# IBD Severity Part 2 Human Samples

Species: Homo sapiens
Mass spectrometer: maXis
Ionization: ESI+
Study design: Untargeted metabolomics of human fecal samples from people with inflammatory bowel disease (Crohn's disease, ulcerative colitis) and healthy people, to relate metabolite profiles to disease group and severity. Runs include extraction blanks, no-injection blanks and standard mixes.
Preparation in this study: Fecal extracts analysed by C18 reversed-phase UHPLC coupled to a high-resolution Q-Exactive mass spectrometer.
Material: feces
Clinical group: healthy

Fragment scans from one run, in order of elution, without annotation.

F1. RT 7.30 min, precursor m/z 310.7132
strong (>30%): 240.163 231.158
medium (5-30%): 249.167 97.991 222.154 107.084 135.118 121.100 149.132 175.147 145.101 215.182 258.173 116.001 161.131 211.142 147.117 203.178

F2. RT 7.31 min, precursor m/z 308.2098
strong (>30%): 240.163 231.158 249.168
medium (5-30%): 107.085 135.117 97.990 93.070 95.086 121.101 109.099 123.117 175.145 133.100 177.162 203.177 215.176 131.082 220.145

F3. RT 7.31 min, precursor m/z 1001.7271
strong (>30%): 579.356 561.350 562.348 481.368 441.371

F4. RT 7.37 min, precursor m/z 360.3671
strong (>30%): 119.086
medium (5-30%): 91.053 240.267 117.068 241.268 120.090 103.052

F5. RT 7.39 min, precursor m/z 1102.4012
strong (>30%): 644.011
medium (5-30%): 481.364 482.371 645.010
weak (<5%): 481.327 220.940 644.217

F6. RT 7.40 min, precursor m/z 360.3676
strong (>30%): 119.085
medium (5-30%): 240.269 91.054 117.068 120.088
weak (<5%): 104.060 115.053 103.053 92.056 243.288

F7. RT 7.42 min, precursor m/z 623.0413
strong (>30%): 540.007 623.034 558.017 477.987
medium (5-30%): 475.993 455.986 415.972 393.970 413.979 331.954 541.008 351.960
weak (<5%): 289.945 269.940 478.992 349.967 311.949 538.016

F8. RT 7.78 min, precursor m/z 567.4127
strong (>30%): 423.363 201.164 203.180 424.363 95.085 177.163
medium (5-30%): 133.101 191.178 227.183 121.100 161.131 163.148 217.194 269.229 159.116 135.115 145.047 109.100

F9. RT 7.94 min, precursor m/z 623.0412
strong (>30%): 540.006 558.016 477.989
medium (5-30%): 475.991 455.988 393.973 415.969 541.007 291.938 331.961 289.942 351.961 413.972 559.021 333.949 268.989

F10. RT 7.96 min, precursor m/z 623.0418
strong (>30%): 540.007 477.989
medium (5-30%): 558.015 475.997 393.970 455.987 415.970 541.009 331.953 351.957 413.974 373.969 559.014 457.988
weak (<5%): 291.937 395.961 245.937 478.996

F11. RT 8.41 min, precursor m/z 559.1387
strong (>30%): 559.132
weak (<5%): 359.071 184.884 355.070 361.033 225.062

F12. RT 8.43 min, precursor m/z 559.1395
strong (>30%): 287.007 357.059 123.039 355.076 195.025 301.064 158.964 268.977 533.325
